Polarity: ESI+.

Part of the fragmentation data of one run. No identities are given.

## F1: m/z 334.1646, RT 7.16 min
84.0429; 54
84.0794; 53
91.0542; 46
109.0669; 53
115.0523; 179
118.0642; 120
130.0635; 56
132.0816; 136
133.0842; 49
142.0678; 43
143.0741; 160
144.0829; 131
145.0944; 46
146.0560; 85
146.0654; 147
146.0845; 73
146.1141; 46
146.1418; 43
159.0936; 129
179.0532; 56
188.0723; 999
188.1250; 41
201.0662; 49
205.0987; 281
206.0985; 46
210.9194; 45
215.0839; 43
220.0513; 54
222.0132; 45
225.1064; 152
247.1092; 53
254.8892; 57
258.1772; 48
275.0902; 57
307.0185; 43
315.1643; 46

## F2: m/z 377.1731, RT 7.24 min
110.0732; 96
118.0953; 38
119.0087; 42
130.0544; 39
157.0551; 50
157.0888; 67
157.0984; 47
159.0894; 46
159.1010; 39
170.0758; 68
172.0882; 678
176.0788; 60
179.1388; 57
183.9242; 38
186.0888; 52
186.1022; 38
186.1276; 90
198.0693; 122
198.0883; 55
199.1432; 38
216.0769; 352
216.0920; 59
217.0793; 75
229.0867; 66
229.1086; 83
235.1154; 209
236.1184; 49
243.0893; 999
244.0918; 109
246.0059; 40
251.1866; 61
334.1805; 42
341.0244; 39
342.1997; 45
348.2036; 76
361.1874; 66

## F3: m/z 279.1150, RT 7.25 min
74.9496; 99
81.0720; 99
107.9538; 96
120.9792; 169
123.1455; 112
129.0708; 155
136.9547; 162
141.0115; 109
144.9617; 103
149.0250; 999
149.0486; 116
153.9522; 410
162.9667; 119
166.9500; 116
169.9920; 99
173.0634; 109
175.0973; 136
176.9823; 427
177.0045; 99
179.0012; 274
180.1446; 126
186.0228; 99
196.0085; 175
197.0146; 103
200.0008; 122
201.0464; 228
202.9972; 116
206.1314; 99
209.0162; 116
219.0558; 652
220.0445; 99
220.0582; 172
236.0394; 318
238.0505; 162
250.0634; 103
279.1150; 304

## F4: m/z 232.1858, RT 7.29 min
91.0551; 91
93.0502; 37
105.0674; 40
115.0525; 100
115.0623; 60
115.9475; 53
116.0579; 42
121.0682; 50
124.9665; 47
129.0638; 97
129.0783; 68
133.0665; 42
137.0156; 47
143.0109; 37
143.0567; 36
145.0965; 71
154.1222; 45
155.0605; 47
158.0715; 112
158.0842; 52
159.0740; 45
171.0915; 39
173.0961; 999
173.1165; 74
174.0934; 113
174.1025; 173
175.0831; 37
179.0614; 65
183.0243; 44
190.1460; 57
193.0234; 52
195.1304; 65
208.9321; 40
209.1468; 42
209.9668; 52
232.1860; 39

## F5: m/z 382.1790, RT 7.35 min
94.0646; 343
106.0622; 372
120.0771; 267
121.0783; 378
130.0500; 203
145.0502; 197
167.0740; 476
175.0892; 186
180.0817; 319
195.0872; 313
195.0946; 319
198.0907; 383
201.0553; 186
210.0954; 534
213.0971; 197
220.0924; 337
225.1027; 720
225.9054; 209
237.1155; 313
238.0966; 999
238.1279; 331
240.1231; 267
246.9263; 209
256.1167; 430
256.1247; 447
256.1308; 540
257.0933; 743
257.1107; 633
257.1219; 354
258.1013; 267
258.1501; 221
263.0430; 197
265.0753; 226
303.1788; 197
364.1344; 459
366.1691; 395

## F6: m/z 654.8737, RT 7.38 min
84.0799; 767
129.1038; 390
143.1171; 390
183.1134; 402
198.1702; 390
211.1129; 378
244.1043; 536
247.1357; 402
258.1304; 378
283.0741; 439
295.1378; 402
330.0633; 439
351.1769; 414
364.1434; 402
372.2299; 378
373.8946; 463
415.2101; 390
420.2292; 987
423.9712; 463
439.0596; 390
443.2294; 548
484.5083; 402
503.0156; 402
522.2770; 402
525.6009; 378
525.7541; 999
527.9056; 463
581.7994; 731
589.3771; 439
598.1017; 414
601.5097; 390
617.2999; 683
617.3284; 707
617.8019; 999
634.3199; 402
648.2950; 487

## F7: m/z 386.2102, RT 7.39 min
118.0903; 150
120.0815; 134
130.0553; 230
155.0853; 138
165.0654; 272
165.0900; 176
167.0732; 192
176.0303; 134
181.0930; 134
182.0945; 343
183.0798; 201
183.0960; 222
191.0696; 180
192.0800; 272
194.0894; 176
201.1096; 142
205.9818; 201
207.0791; 322
210.0905; 999
210.1287; 134
211.0984; 180
212.0994; 142
238.0820; 957
238.0956; 903
238.1088; 360
239.0920; 660
239.1062; 217
240.1036; 209
241.1559; 146
248.1001; 192
256.1141; 272
256.1372; 138
316.0019; 150
323.0315; 192
343.1025; 184
384.1585; 180

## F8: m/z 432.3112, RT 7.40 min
89.0604; 195
110.0692; 82
118.0853; 50
121.0800; 55
130.0500; 63
133.0867; 652
133.0982; 131
177.0107; 55
177.1139; 557
177.1256; 84
201.0770; 55
215.0233; 56
221.1413; 246
221.1551; 89
235.0429; 53
239.1371; 51
245.1566; 55
266.9179; 51
279.0909; 67
291.1487; 50
296.1248; 55
301.1192; 58
316.0672; 55
317.9588; 50
327.0485; 92
327.1980; 164
327.2118; 108
348.9143; 50
371.2471; 75
386.2065; 56
415.2526; 999
415.2950; 133
415.3070; 111
416.2557; 277
417.2676; 80
423.8136; 55

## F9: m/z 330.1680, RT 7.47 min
90.9490; 411
94.0675; 779
99.0796; 455
106.0637; 691
117.0694; 500
121.0783; 426
122.0616; 838
134.1015; 455
135.0529; 911
144.0949; 485
147.0574; 808
149.0724; 999
161.9988; 411
164.0805; 544
173.0715; 470
181.0601; 411
182.0832; 485
208.0392; 441
226.0964; 588
231.1352; 426
233.0429; 411
241.1417; 470
243.0949; 500
244.1092; 676
244.9146; 514
246.8638; 441
246.9600; 441
266.1207; 441
274.9252; 485
278.2272; 470
308.7241; 470
308.8936; 426
310.2053; 426
311.1982; 455
313.0373; 676
320.9356; 470

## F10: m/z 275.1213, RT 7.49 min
84.9646; 131
100.0802; 113
101.9866; 127
102.9707; 140
121.0817; 140
121.0969; 127
122.0624; 113
129.0638; 118
132.9941; 145
144.9949; 140
146.9758; 131
148.9890; 221
150.9704; 140
158.9755; 131
159.9662; 190
159.9808; 149
161.9579; 131
166.0650; 118
169.0990; 172
172.1042; 113
173.1017; 131
176.9838; 999
178.9918; 131
179.0757; 118
180.9818; 122
189.0331; 113
193.0383; 149
194.9936; 212
196.0789; 122
199.0741; 131
203.0007; 208
219.0416; 240
222.0725; 131
231.9691; 127
266.1357; 127
273.2070; 122

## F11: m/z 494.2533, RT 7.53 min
81.0748; 193
87.0444; 213
135.0568; 387
137.1375; 168
162.0244; 271
165.0605; 180
185.0970; 187
197.1285; 180
204.0685; 200
209.1048; 206
231.0514; 174
234.0746; 161
237.9904; 174
245.9411; 174
250.9356; 174
262.1996; 187
263.0430; 213
282.7342; 174
289.9379; 213
295.9181; 284
310.9903; 200
340.8067; 180
346.0550; 168
348.1426; 297
365.0116; 193
365.1770; 999
365.2251; 168
366.1765; 168
388.8957; 168
421.1234; 180
434.1975; 180
437.9568; 277
463.0446; 168
476.8427; 174
478.8170; 219
492.1942; 251

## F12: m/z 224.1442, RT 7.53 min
77.0394; 62
78.0396; 58
90.9038; 39
91.0550; 786
91.1068; 58
92.0605; 56
92.8981; 50
92.9631; 22
93.0712; 299
94.0734; 125
94.9813; 24
95.0588; 32
97.0060; 60
106.0709; 52
110.9180; 35
118.0437; 84
119.0478; 157
120.0597; 99
121.0644; 375
122.0658; 62
135.0445; 43
157.0896; 41
163.0683; 32
163.0898; 35
164.0786; 39
164.1158; 37
165.0559; 999
166.0631; 67
178.0754; 56
182.9187; 37
183.9325; 62
192.8703; 45
197.0340; 43
206.9785; 41
222.0679; 45
222.1409; 35

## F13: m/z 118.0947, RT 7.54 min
96.0000; 76
102.0546; 620
105.0368; 999
105.0737; 228
113.9639; 582
115.0574; 341
115.9837; 303
118.0941; 898

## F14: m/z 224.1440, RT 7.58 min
77.0367; 80
91.0551; 726
92.0620; 55
93.0703; 496
94.0748; 46
96.0510; 42
97.0090; 59
102.0516; 44
103.0468; 51
103.0732; 48
104.0484; 49
104.0593; 46
107.0570; 49
116.9899; 48
119.0488; 260
121.0650; 135
122.0691; 57
122.0945; 57
132.9684; 75
135.0427; 55
141.0115; 57
149.0224; 62
155.9730; 44
163.0386; 110
163.0801; 55
164.0688; 55
164.9857; 55
165.0544; 999
165.1333; 57
165.1879; 51
166.0571; 53
167.0905; 55
174.9920; 46
184.9491; 64
200.9750; 46
222.1135; 80

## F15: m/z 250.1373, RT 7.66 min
84.0429; 187
104.0515; 175
104.1058; 321
116.0052; 205
117.0744; 169
119.0705; 152
121.0743; 999
122.0996; 169
124.9990; 187
126.0916; 199
132.9711; 187
135.0214; 205
135.0374; 164
145.9864; 228
147.0444; 181
161.9599; 169
163.0781; 175
167.9861; 210
171.0274; 158
176.0663; 222
179.9680; 216
182.9270; 169
187.0976; 169
189.0331; 152
191.0421; 205
191.0696; 164
193.0852; 356
197.1285; 187
207.0820; 421
216.0346; 169
216.9423; 164
232.0811; 175
232.0997; 169
232.1371; 169
234.0137; 210
235.1133; 158

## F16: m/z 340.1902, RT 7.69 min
86.0986; 272
91.0542; 999
98.0977; 248
100.0786; 198
106.0646; 454
119.9541; 215
121.0708; 495
121.0774; 479
133.0753; 314
154.0842; 198
158.9157; 256
160.0776; 272
166.0907; 215
170.0978; 363
174.0193; 206
187.0766; 190
189.1110; 256
191.1056; 206
204.1166; 264
208.0281; 215
211.1237; 685
213.0122; 289
221.0995; 215
227.1297; 388
232.1059; 446
237.1033; 223
240.0684; 281
246.1163; 264
260.9616; 256
271.8676; 231
276.0955; 363
280.9096; 198
306.1447; 256
312.1090; 231
312.1279; 215
324.1826; 289

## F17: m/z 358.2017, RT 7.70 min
84.0449; 63
89.0394; 60
91.0539; 593
104.0475; 117
121.0763; 289
122.0607; 55
129.0673; 49
130.0689; 58
134.0584; 84
147.0940; 51
155.0864; 60
165.0704; 134
166.0870; 51
167.0672; 65
180.0813; 112
182.0983; 208
183.0918; 57
196.1127; 80
199.1244; 99
211.1232; 242
211.1441; 54
212.1075; 704
212.1322; 195
213.1117; 205
213.1197; 168
214.1129; 57
220.0973; 146
232.1096; 188
277.1430; 60
322.1599; 63
323.1371; 53
340.1674; 999
340.1956; 80
340.2027; 81
341.1675; 150
341.1955; 62

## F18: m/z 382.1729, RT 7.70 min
93.0561; 263
94.0630; 263
106.0394; 245
106.0659; 920
107.0903; 254
118.0643; 254
127.0484; 543
130.0727; 280
140.9861; 245
142.0441; 307
153.0692; 298
160.0427; 517
164.0590; 280
174.0577; 272
178.0897; 254
188.0733; 421
206.0853; 254
214.1196; 272
223.1048; 263
223.1277; 254
233.0911; 999
234.0980; 263
249.1274; 298
251.0617; 245
260.0795; 280
274.0224; 263
279.9150; 254
281.1355; 254
290.0761; 289
305.0849; 263
321.1042; 386
327.1136; 280
333.0884; 771
347.0122; 552
349.1481; 386
380.1604; 263

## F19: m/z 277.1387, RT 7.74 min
84.0458; 269
93.0592; 66
94.0654; 36
100.9765; 39
103.0551; 136
103.0684; 71
109.0669; 36
119.0696; 50
119.1129; 62
120.0807; 999
121.0278; 46
121.0837; 161
123.0759; 37
149.0255; 324
150.0258; 35
153.9595; 48
154.0766; 37
166.0854; 491
167.0880; 55
168.0908; 56
173.0486; 83
174.9920; 82
176.9740; 41
176.9839; 140
186.0918; 51
193.0851; 43
194.9948; 60
200.0018; 35
201.0451; 123
202.9990; 56
219.0488; 58
219.0612; 79
221.0119; 53
223.0248; 57
231.1176; 215
236.0336; 106

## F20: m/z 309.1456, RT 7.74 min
91.0516; 469
95.0902; 243
99.0796; 235
100.0740; 226
104.0547; 235
125.1120; 269
130.0667; 521
132.0812; 513
143.1071; 469
153.9759; 278
157.0071; 304
158.0605; 521
160.0733; 469
161.0960; 356
162.0612; 269
164.0690; 999
175.0860; 513
186.0562; 243
196.9480; 217
198.0689; 243
201.0727; 226
206.1007; 235
206.9058; 235
219.1462; 313
230.0961; 321
233.0990; 269
249.9932; 235
256.9831; 243
258.8614; 226
263.1163; 695
264.1540; 226
264.8710; 243
265.1402; 235
278.2502; 235
286.9870; 348
300.9678; 226

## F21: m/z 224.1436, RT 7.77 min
80.0566; 32
81.0320; 37
81.0403; 37
90.0490; 47
90.9023; 34
91.0542; 635
92.0567; 65
93.0683; 388
93.0886; 44
94.0742; 122
103.0530; 27
104.0500; 37
105.0439; 38
107.0491; 31
118.0404; 83
119.0479; 162
121.0642; 361
121.0726; 94
130.9804; 35
134.9858; 30
137.0927; 38
146.9702; 47
160.9873; 34
163.0390; 117
165.0564; 999
165.0801; 27
166.0583; 84
166.0867; 49
171.0254; 43
171.1616; 55
181.0292; 37
182.0832; 41
198.9726; 38
206.0765; 35
206.0941; 34
222.0656; 47

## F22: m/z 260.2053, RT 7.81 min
84.9604; 157
85.0323; 192
90.9023; 163
90.9520; 174
105.0565; 232
107.0871; 163
120.9638; 192
121.0733; 203
142.0824; 168
148.9925; 151
153.9562; 529
159.9730; 168
160.9814; 192
163.9845; 168
171.0054; 180
172.0780; 273
172.1122; 151
173.9688; 174
174.9872; 273
176.9850; 999
177.9600; 296
178.9979; 180
180.0542; 174
181.1342; 215
182.1121; 186
191.0061; 163
195.0941; 215
195.9993; 226
198.9964; 157
202.1225; 180
203.9941; 157
205.0099; 174
208.1275; 174
236.0414; 186
241.0609; 174
258.1526; 186

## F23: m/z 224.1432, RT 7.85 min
79.0517; 55
84.9576; 71
88.9340; 78
90.0461; 71
91.0543; 695
92.0597; 140
93.0704; 724
94.0882; 76
95.0514; 93
95.0753; 59
97.0679; 81
102.0469; 52
106.0457; 59
106.0615; 64
118.0803; 93
119.0453; 171
119.0855; 59
120.0530; 62
121.0651; 558
121.0739; 90
122.0708; 55
133.0224; 76
142.9889; 64
155.9730; 150
163.0879; 145
165.0543; 999
165.0742; 138
166.0543; 150
167.0746; 64
179.1270; 57
181.1672; 81
181.9428; 74
184.9512; 95
211.0262; 59
222.1158; 88
224.1436; 142

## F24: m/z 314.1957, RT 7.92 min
79.0530; 228
95.0499; 245
103.0537; 386
105.0329; 254
105.0703; 999
106.0733; 508
120.0802; 754
132.0830; 245
135.9676; 228
154.0863; 482
157.0800; 228
166.0788; 342
168.0912; 237
170.9834; 280
176.1055; 403
187.1101; 315
193.1039; 526
194.1395; 272
201.9245; 245
202.9416; 272
220.0877; 272
221.1427; 289
227.0273; 237
230.0914; 280
233.0078; 263
237.1504; 298
237.9550; 228
238.2408; 254
242.1054; 228
242.1173; 272
245.9579; 263
248.0510; 263
253.1204; 263
266.9004; 263
295.0957; 228
301.8635; 333

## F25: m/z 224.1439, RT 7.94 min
77.0513; 77
79.0503; 27
80.0566; 58
81.0348; 42
91.0556; 425
92.0664; 44
93.0699; 571
94.0615; 51
94.0763; 40
95.1036; 26
103.0530; 33
106.0631; 46
108.0509; 58
111.0486; 71
119.0507; 97
121.0647; 284
122.0742; 47
129.0603; 49
139.1201; 57
149.0187; 36
161.0630; 44
163.0742; 46
164.0394; 42
164.9995; 44
165.0556; 999
165.0821; 60
166.0583; 150
178.1238; 133
179.0491; 108
180.1302; 55
182.0977; 55
183.9720; 29
190.1207; 36
197.0877; 29
206.0853; 57
222.1158; 42

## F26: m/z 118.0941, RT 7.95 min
90.9549; 183
102.0562; 221
107.9490; 168
118.0971; 999

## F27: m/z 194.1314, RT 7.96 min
78.0396; 61
79.0558; 59
84.0429; 103
88.0542; 24
89.0365; 46
95.0499; 64
103.0539; 107
105.0673; 359
106.0757; 73
107.0476; 525
107.0760; 90
108.0524; 78
109.9174; 27
116.9651; 68
129.0360; 59
133.0635; 266
133.0753; 64
134.9502; 51
135.0445; 999
135.8266; 22
136.0451; 286
136.0586; 76
138.0784; 68
146.9479; 54
150.0952; 54
150.1102; 54
150.9836; 54
165.0152; 83
168.9557; 49
171.0274; 68
176.0628; 51
184.9658; 54
185.1053; 66
192.0930; 42

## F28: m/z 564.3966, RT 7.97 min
90.9490; 163
120.0664; 154
120.0832; 154
133.0859; 271
153.9930; 167
156.0705; 149
177.1247; 140
178.1285; 136
191.0040; 158
196.9867; 131
205.0888; 154
214.1173; 158
222.1455; 158
239.1656; 140
246.1139; 154
279.2239; 185
312.3335; 131
318.1499; 140
335.9520; 131
342.8206; 163
366.9385; 140
393.2186; 140
394.8291; 131
399.8487; 131
422.4249; 181
444.6974; 131
497.8857; 158
501.1051; 149
520.9120; 149
521.7964; 140
547.1556; 145
547.3307; 999
547.3542; 651
548.3292; 289
548.3464; 353
556.5739; 163

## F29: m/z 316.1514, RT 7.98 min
81.0348; 146
84.0429; 166
103.0530; 166
108.0731; 151
121.0666; 141
122.0624; 196
130.0680; 371
132.0865; 156
143.0740; 281
146.0789; 125
154.0708; 141
163.1094; 135
165.0664; 135
166.1025; 130
170.0678; 146
184.0903; 146
184.1007; 125
187.0913; 135
188.0727; 999
193.0851; 141
195.0171; 151
200.9772; 141
205.0981; 241
206.1029; 125
211.0529; 125
225.1261; 135
230.9816; 151
239.0685; 161
248.1306; 156
253.0741; 125
254.8889; 216
268.8873; 146
271.1160; 125
275.2553; 151
289.0107; 151
297.1082; 151

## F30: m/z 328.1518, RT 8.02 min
96.0425; 333
110.0539; 224
118.0886; 192
120.0446; 250
133.9651; 243
135.0418; 211
135.0508; 564
141.0697; 192
147.0529; 333
149.0699; 500
150.0802; 192
154.0804; 199
180.0665; 199
186.9343; 211
198.1270; 166
203.0703; 154
210.2375; 179
210.9728; 179
213.0390; 173
214.0994; 211
222.1158; 192
223.1139; 166
223.1825; 154
233.9599; 160
242.0914; 999
242.1102; 192
243.0949; 173
249.0912; 192
255.0652; 275
261.0358; 211
282.0243; 173
282.8758; 192
295.0168; 211
304.2085; 205
326.1583; 199
326.2918; 186

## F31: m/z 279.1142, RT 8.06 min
98.0370; 75
103.0623; 72
118.9418; 106
130.9769; 80
133.0170; 80
134.9876; 85
135.0587; 72
135.9471; 168
137.9508; 93
148.0579; 75
149.0010; 119
149.0240; 999
150.0276; 80
153.9577; 95
154.0918; 77
159.9818; 95
163.9726; 142
171.0554; 85
173.0535; 199
175.0224; 77
176.9844; 591
177.9883; 145
179.0016; 191
179.0614; 72
194.9900; 186
203.0001; 137
204.9441; 88
207.0358; 93
219.0572; 503
220.9766; 88
221.0212; 145
234.1074; 75
236.0438; 132
238.0545; 155
277.1328; 83
279.1136; 230

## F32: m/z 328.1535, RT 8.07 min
84.0457; 107
102.9691; 114
116.9750; 107
120.0430; 118
129.1351; 126
135.0890; 145
140.0660; 141
146.9795; 114
149.9817; 153
153.0238; 111
163.0918; 107
169.0970; 118
174.0920; 252
177.0534; 114
183.0740; 107
184.0733; 362
185.0850; 195
186.9364; 111
201.0781; 202
202.9547; 126
205.0888; 191
220.1069; 187
230.0822; 427
239.1395; 122
242.0900; 290
246.1308; 133
248.0934; 999
248.2873; 111
249.0888; 195
249.1129; 114
250.1009; 210
251.0933; 244
259.9825; 168
260.1017; 118
289.1591; 122
326.1784; 145

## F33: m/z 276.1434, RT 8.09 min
79.0571; 140
103.0515; 151
114.9844; 187
132.0513; 219
135.0480; 151
135.9462; 146
136.9512; 260
141.0879; 198
145.9846; 161
149.0150; 166
152.9726; 146
154.0728; 146
158.9710; 193
174.9893; 203
176.9840; 999
177.0005; 166
178.9992; 224
188.9847; 187
194.9981; 640
195.9675; 172
200.9989; 187
202.9307; 166
203.0026; 297
212.1128; 146
216.9942; 224
219.0669; 172
223.0957; 177
230.1150; 328
236.0931; 156
238.8816; 151
241.9149; 187
244.0553; 156
248.1450; 161
252.1082; 156
258.1107; 182
272.8630; 146

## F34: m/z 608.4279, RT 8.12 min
89.0756; 195
101.0688; 225
120.0765; 213
121.0800; 165
133.0950; 260
173.0675; 236
177.1112; 485
178.0815; 165
221.1344; 236
223.8898; 189
227.1703; 189
235.2495; 165
239.1324; 183
240.1040; 195
244.1582; 201
271.1739; 213
274.1237; 177
313.1023; 177
350.8184; 177
386.9299; 171
391.8326; 171
412.1836; 296
414.6800; 225
469.1952; 171
482.4618; 189
485.2954; 207
520.9785; 225
543.2916; 171
563.6276; 290
566.5060; 171
568.7563; 171
574.3411; 189
591.3559; 999
592.3546; 520
598.2066; 177
606.2458; 195

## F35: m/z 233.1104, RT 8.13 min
84.9590; 304
89.1261; 88
91.0630; 235
96.0375; 118
99.0857; 313
103.0566; 431
116.0497; 274
125.0041; 118
127.8458; 88
128.0588; 294
129.1369; 118
131.9845; 255
133.9704; 88
134.9805; 284
135.0801; 333
142.0533; 255
142.0642; 284
143.0530; 215
146.9591; 166
149.8664; 137
150.9685; 88
155.0243; 304
156.0189; 372
158.0735; 343
158.1986; 176
165.9980; 196
167.1459; 147
169.0054; 245
174.0314; 323
192.9852; 264
193.0277; 255
211.0151; 294
219.8765; 196
233.1090; 999

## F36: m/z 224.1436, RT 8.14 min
77.0461; 63
79.0490; 37
89.0380; 49
91.0527; 614
92.0597; 164
93.0706; 517
94.0778; 86
95.0529; 58
102.0469; 39
103.0546; 135
116.9816; 56
120.0463; 53
120.0597; 56
121.0655; 348
122.0691; 114
124.0373; 58
133.0683; 51
134.9627; 56
139.0750; 40
147.0482; 63
149.0243; 46
151.0343; 35
152.9916; 60
153.0711; 49
163.0370; 42
163.0781; 46
165.0537; 999
165.0766; 125
166.0581; 58
178.9549; 49
182.0977; 40
182.9083; 37
204.0116; 53
209.0826; 65
222.1204; 40
222.1797; 40

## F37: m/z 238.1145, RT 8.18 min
74.1012; 145
91.0542; 145
92.0546; 140
93.0546; 279
105.0282; 140
105.0690; 161
106.9873; 172
117.0462; 150
117.9589; 140
118.0437; 172
119.0588; 177
123.0402; 145
125.0007; 193
131.9722; 150
152.9991; 199
153.9607; 156
157.0800; 140
161.0630; 140
161.9794; 134
169.0492; 177
176.1075; 172
177.0575; 150
179.0708; 365
180.1241; 156
181.0830; 274
182.0850; 269
183.0922; 532
188.9468; 134
190.9998; 134
208.0803; 263
208.0909; 279
210.1069; 983
211.0875; 999
211.1174; 145
212.0994; 140
236.1322; 188

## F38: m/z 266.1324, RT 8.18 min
84.0436; 342
84.0499; 243
84.0611; 235
85.0295; 243
92.0489; 364
98.0598; 214
106.0672; 385
118.9736; 200
120.0432; 614
129.0673; 257
130.0465; 521
130.0533; 400
130.0727; 200
132.0531; 221
132.0675; 335
135.0427; 243
135.0562; 342
135.0595; 485
135.0627; 357
137.0739; 564
147.0797; 228
147.0890; 435
150.9967; 200
153.0105; 228
165.9881; 200
175.0906; 999
183.9927; 228
185.0720; 214
187.0892; 243
203.0831; 514
205.0954; 243
222.0177; 200
247.1260; 243
248.1027; 414
249.0791; 407
249.1130; 221

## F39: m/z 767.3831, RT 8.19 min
130.0517; 53
147.0738; 77
210.1031; 36
238.0634; 25
238.0980; 606
238.1269; 57
239.1020; 174
239.1290; 23
239.1427; 24
240.1117; 29
384.1689; 999
384.2382; 21
385.1696; 250
386.1715; 34

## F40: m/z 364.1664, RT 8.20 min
115.0523; 64
120.0454; 213
120.0553; 54
121.0528; 97
139.1129; 41
146.0771; 35
147.0529; 52
154.0632; 90
163.0801; 40
167.0737; 538
168.0833; 88
175.0662; 54
177.0453; 38
179.0611; 91
179.0860; 44
194.0886; 59
195.0621; 49
196.0654; 69
196.0840; 64
215.0614; 35
221.0647; 71
223.0857; 125
228.9319; 36
238.0914; 78
238.1109; 43
243.0872; 67
249.0719; 64
255.0766; 999
255.1169; 56
256.0784; 110
287.9967; 36
295.9194; 45
321.9319; 42
324.8527; 35
336.9264; 42
340.0893; 36
